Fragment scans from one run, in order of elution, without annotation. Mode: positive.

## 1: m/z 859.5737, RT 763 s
strong (>30%): 859.5717
medium (5-30%): 421.2393 479.2443 567.2954 581.2764 723.5627
weak (<5%): 91.9021 91.9072 186.9193 253.7432 356.6763 480.9610 493.2625 540.5572 566.2916 695.6317

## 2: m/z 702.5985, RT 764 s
strong (>30%): 615.5334 628.5640 702.5918
medium (5-30%): 137.0683 298.3121 548.5410 566.5500
weak (<5%): 280.2996

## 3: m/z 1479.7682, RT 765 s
strong (>30%): 535.2343 595.2547 873.5464 888.5787
medium (5-30%): 91.9031 116.8598 145.0223 446.6750 567.2583 594.2499 609.2704 745.2280 753.1740 889.5767 1082.6350
weak (<5%): 244.7542 309.0406

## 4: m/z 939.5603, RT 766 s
strong (>30%): 501.2266 557.2526 573.2476 629.2375 661.2637 939.5614
medium (5-30%): 497.2322 515.2425 525.2252 567.2366 574.2551 585.2474 597.2108 601.2431
weak (<5%): 498.2376 503.2504 529.2565 569.2145 570.2170

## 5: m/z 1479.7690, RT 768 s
strong (>30%): 535.2347 536.2382 595.2555 596.2598 874.5511 888.5798 889.5824
medium (5-30%): 91.9058 137.0602 285.7329 309.3501 427.1335 462.2006 594.2497 609.2711 610.2771 648.7053 864.0796 873.5516 1245.1561
weak (<5%): 130.0815 170.8302

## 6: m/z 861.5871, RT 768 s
strong (>30%): 583.2923 861.5875
medium (5-30%): 437.2363 509.2582 510.2633 553.2817 567.2983 582.2841
weak (<5%): 421.2409 479.2438 495.2324 566.2857 843.5717

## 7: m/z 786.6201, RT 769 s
strong (>30%): 699.5542 786.6209
medium (5-30%): 113.0599 184.0739 417.2970 683.5594 712.5859
weak (<5%): 85.0287 91.9041

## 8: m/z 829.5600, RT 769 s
strong (>30%): 533.2544 550.2581 551.2650 829.5566
medium (5-30%): 461.2353 463.2122 477.2250 478.2245 535.2271 550.3428
weak (<5%): 437.3464 508.2452 515.3447 518.5503 698.5749

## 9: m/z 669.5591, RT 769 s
strong (>30%): 387.2985 669.5548
medium (5-30%): 115.0867
weak (<5%): 351.3017 365.3168 369.3113 383.3290

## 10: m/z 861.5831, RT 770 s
strong (>30%): 583.2929 861.5875
medium (5-30%): 437.2341 509.2544 510.2645 553.2805 567.2975 582.2852
weak (<5%): 407.2233 421.2414 476.2571 479.2454 480.2542 843.5815

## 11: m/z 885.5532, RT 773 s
strong (>30%): 885.5521
medium (5-30%): 459.2183 461.2344 532.2465 533.2545 592.2700 593.2769 607.2558 825.5348
weak (<5%): 82.9400 91.9047 202.0550 297.9612 347.8036 460.2220 473.2332 488.2565 517.2615 519.2444 547.2314 789.7099

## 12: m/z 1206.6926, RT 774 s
strong (>30%): 304.0968 609.2726
medium (5-30%): 75.0443 91.9026 126.0840 149.0731 189.0480 306.9964 461.1943 535.2350 567.2555 594.2473 595.2535 739.6158 744.2403 868.3706 882.1954 887.5599 927.3873 928.3912 1206.6780

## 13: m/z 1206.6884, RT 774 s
strong (>30%): 304.0969 594.2482 609.2720 1206.6947
medium (5-30%): 75.0444 91.9024 91.9071 124.9878 380.7692 463.4090 535.2331 567.2573 567.8908 595.2564 868.3705 887.5738 927.3851 928.3956

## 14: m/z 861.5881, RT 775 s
strong (>30%): 583.2925 861.5880
medium (5-30%): 437.2347 553.2793 567.3013 582.2842
weak (<5%): 421.2432 493.2627 495.2396 509.2572 510.2589 523.2712 718.9962 829.0217 843.5759

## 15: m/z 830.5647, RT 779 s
strong (>30%): 479.2444 523.2342 552.2731 830.5695
medium (5-30%): 437.2337 495.2391 535.2689 536.2747 537.2514 551.2640
weak (<5%): 451.2496 481.2176

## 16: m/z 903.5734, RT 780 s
strong (>30%): 547.2332 607.2556 625.2679
medium (5-30%): 479.2442 501.2275 519.2399 531.2399 551.2649 552.2715 565.2666 575.2294 624.2704 903.5865
weak (<5%): 475.2110 537.2516

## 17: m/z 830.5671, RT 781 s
strong (>30%): 479.2443 552.2732 830.5704
medium (5-30%): 437.2343 481.2240 495.2390 523.2342 551.2668
weak (<5%): 451.2500 537.2500

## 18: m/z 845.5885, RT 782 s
strong (>30%): 567.2969 845.5921
medium (5-30%): 421.2389 479.2440 493.2613 494.2652 566.2901
weak (<5%): 449.2693

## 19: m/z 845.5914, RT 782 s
strong (>30%): 567.2969 845.5927
medium (5-30%): 421.2381 479.2432 493.2610 494.2672 566.2893

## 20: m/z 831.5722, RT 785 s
strong (>30%): 552.2731 553.2787 831.5730
medium (5-30%): 437.2348 479.2444 480.2486 523.2346 524.2366

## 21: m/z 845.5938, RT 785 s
strong (>30%): 567.2972 845.5931
medium (5-30%): 421.2388 479.2422 493.2591 494.2668 566.2899

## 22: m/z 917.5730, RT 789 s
strong (>30%): 579.2602 639.2817 917.5681
medium (5-30%): 137.0592 178.8859 210.0418 274.3373 428.4574 482.1852 521.2163 547.2304 551.2637 581.2374 607.2511 623.2524 638.2764 781.5862 851.6198
weak (<5%): 113.0214 126.1110 142.9577 515.4685

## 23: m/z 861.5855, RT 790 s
strong (>30%): 583.2928 861.5869
medium (5-30%): 476.2573 509.2561 539.2657 567.2975 582.2831
weak (<5%): 197.0808 215.9907 474.4098 493.2561 843.5801

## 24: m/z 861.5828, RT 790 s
strong (>30%): 583.2925 861.5878
medium (5-30%): 437.2350 476.2552 539.2657 567.3002 582.2836
weak (<5%): 91.9036 95.0853 96.8959 197.0808 204.9074 332.0400 334.8404 421.2382 426.7542 509.2526 510.2636 787.1396

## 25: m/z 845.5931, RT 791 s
strong (>30%): 567.2969 845.5938
medium (5-30%): 421.2387 479.2446 493.2590 494.2686 566.2898

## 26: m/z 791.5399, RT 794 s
strong (>30%): 791.5407
medium (5-30%): 236.1486 723.5629 747.5196 773.5333
weak (<5%): 91.9057 144.1009 169.0324 193.1199 237.1509 441.3025 450.2943 461.2332 495.2725 500.4001 523.2708 527.3770 549.2812 704.5793 719.5239 745.5396

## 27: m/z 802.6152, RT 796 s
strong (>30%): 140.0683 681.5447 715.5620 802.6255
medium (5-30%): 113.0598 236.1522 343.2050 417.2957 728.6193 740.6121
weak (<5%): 114.9295 130.9829 165.9604 452.3431

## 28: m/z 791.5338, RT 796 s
strong (>30%): 791.5331
medium (5-30%): 236.1497 441.3063 549.2872 723.5624 747.5242 773.5329
weak (<5%): 91.9043 237.1528 461.2341 501.3987 523.2753 527.3803 704.5889 763.5415 777.1341

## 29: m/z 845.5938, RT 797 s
strong (>30%): 567.2969 845.5938
medium (5-30%): 421.2390 479.2447 493.2596 494.2684 566.2891

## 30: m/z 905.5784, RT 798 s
strong (>30%): 549.2500 577.2447 609.2712 626.2727
medium (5-30%): 477.2287 503.2445 521.2586 531.2416 533.2548 565.2404 566.2492 608.2625 625.2647
weak (<5%): 535.2333 559.2353

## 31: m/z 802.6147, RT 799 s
strong (>30%): 140.0683 681.5428 715.5530 802.6198
medium (5-30%): 236.1504 417.2975 740.6122
weak (<5%): 345.9321 447.7801 647.5316 672.8217

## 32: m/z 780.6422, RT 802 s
strong (>30%): 252.1445 516.3896 780.6370
medium (5-30%): 118.0863 236.1496 454.3907 498.3795
weak (<5%): 95.0855 100.0758 178.1074 436.3779

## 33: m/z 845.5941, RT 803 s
strong (>30%): 567.2969 845.5939
medium (5-30%): 421.2388 479.2438 493.2599 494.2678 566.2892

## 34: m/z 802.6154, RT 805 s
strong (>30%): 140.0682 681.5438 715.5504 802.6177
medium (5-30%): 377.3061 417.2975 685.5421 740.6176
weak (<5%): 95.0858 699.5532

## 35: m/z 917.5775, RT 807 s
strong (>30%): 561.2505 589.2454 621.2712 639.2814
medium (5-30%): 500.2210 519.2399 530.2316 533.2578 545.2560 571.2301 574.2242 579.2614 623.2513 638.2749 899.5684 917.5688
weak (<5%): 489.2273 546.2256 563.2286

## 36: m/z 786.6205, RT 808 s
strong (>30%): 699.5539 786.6210
medium (5-30%): 113.0598 417.2976 712.5851

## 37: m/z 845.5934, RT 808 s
strong (>30%): 567.2968 845.5937
medium (5-30%): 421.2385 479.2445 493.2602 494.2674 566.2889

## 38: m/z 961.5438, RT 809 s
strong (>30%): 539.2418
medium (5-30%): 561.2261 615.2578 619.2269 893.5518 915.5377

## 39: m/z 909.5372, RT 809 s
strong (>30%): 555.2350 909.5436
medium (5-30%): 91.9024 372.7469 512.2115 631.2516
weak (<5%): 106.8660 198.1563 315.0114

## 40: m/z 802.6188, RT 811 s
strong (>30%): 140.0684 681.5425 802.6175
medium (5-30%): 377.3052 417.2980 685.5400 715.5468 740.6150
weak (<5%): 91.9027 622.6162

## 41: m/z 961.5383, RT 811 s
strong (>30%): 539.2421
medium (5-30%): 561.2233 615.2565 619.2224 893.5549 915.5321

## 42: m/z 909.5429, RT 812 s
strong (>30%): 555.2365
medium (5-30%): 512.2164 631.2502 909.5461

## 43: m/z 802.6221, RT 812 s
strong (>30%): 140.0682 681.5432 802.6143
medium (5-30%): 417.2977 685.5352 715.5483 740.6152

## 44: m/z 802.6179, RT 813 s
strong (>30%): 140.0683 681.5433 802.6175
medium (5-30%): 91.9045 377.3049 417.2981 685.5348 715.5476 740.6137
weak (<5%): 399.2893

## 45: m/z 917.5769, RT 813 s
strong (>30%): 561.2488 589.2426 621.2708 639.2811
medium (5-30%): 91.9031 499.2107 500.2188 518.2299 530.2372 545.2536 563.2243 571.2344 607.2500 623.2507 638.2667 899.5641 917.5786
weak (<5%): 86.9923 546.2281 579.2330 607.0351 913.4202

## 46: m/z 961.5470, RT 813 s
strong (>30%): 539.2417
medium (5-30%): 561.2242 615.2620 893.5527
weak (<5%): 619.2277 915.5428

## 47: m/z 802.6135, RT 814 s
strong (>30%): 140.0682 681.5427 802.6182
medium (5-30%): 377.3052 417.2973 685.5370 715.5481 740.6179
weak (<5%): 699.5526

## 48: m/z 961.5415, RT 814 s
strong (>30%): 539.2418
medium (5-30%): 561.2233 615.2577 893.5541
weak (<5%): 510.2035 619.2311

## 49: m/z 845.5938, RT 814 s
strong (>30%): 567.2969 845.5937
medium (5-30%): 421.2391 479.2446 493.2606 494.2682 566.2897
weak (<5%): 449.2680

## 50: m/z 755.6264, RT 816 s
strong (>30%): 696.5548 755.6206
medium (5-30%): 236.1476 252.1445 253.1479 400.2834 414.2995 490.3768 491.3788
weak (<5%): 118.0865 234.8560 516.3912 517.3925

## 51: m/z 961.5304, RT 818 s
strong (>30%): 539.2421
medium (5-30%): 91.9041 561.2223 615.2559 893.5530 915.5453
weak (<5%): 619.2286 815.7704

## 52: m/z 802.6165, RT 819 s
strong (>30%): 140.0683 681.5432 802.6170
medium (5-30%): 377.3059 417.2984 685.5381 715.5501 740.6142
weak (<5%): 399.2868

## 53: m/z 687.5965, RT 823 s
strong (>30%): 115.0867 137.0687 405.3499
medium (5-30%): 387.2966 387.3380 423.3577 573.4876 670.5371
weak (<5%): 109.1013 141.0661 291.2671

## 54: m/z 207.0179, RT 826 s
strong (>30%): 115.9642 133.9747
medium (5-30%): 116.9720 156.9908 165.9911 184.0017

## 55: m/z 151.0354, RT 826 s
strong (>30%): 87.0042 113.9638
medium (5-30%): 77.9990 99.0137 100.0244 105.0034 110.0201 128.0193 131.9743
weak (<5%): 96.0094

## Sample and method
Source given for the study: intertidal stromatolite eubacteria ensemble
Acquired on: Q Exactive
Preparation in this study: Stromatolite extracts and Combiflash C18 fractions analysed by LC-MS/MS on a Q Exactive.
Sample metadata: flag: 3; material: stromatolite; setting: intertidal pool
Title: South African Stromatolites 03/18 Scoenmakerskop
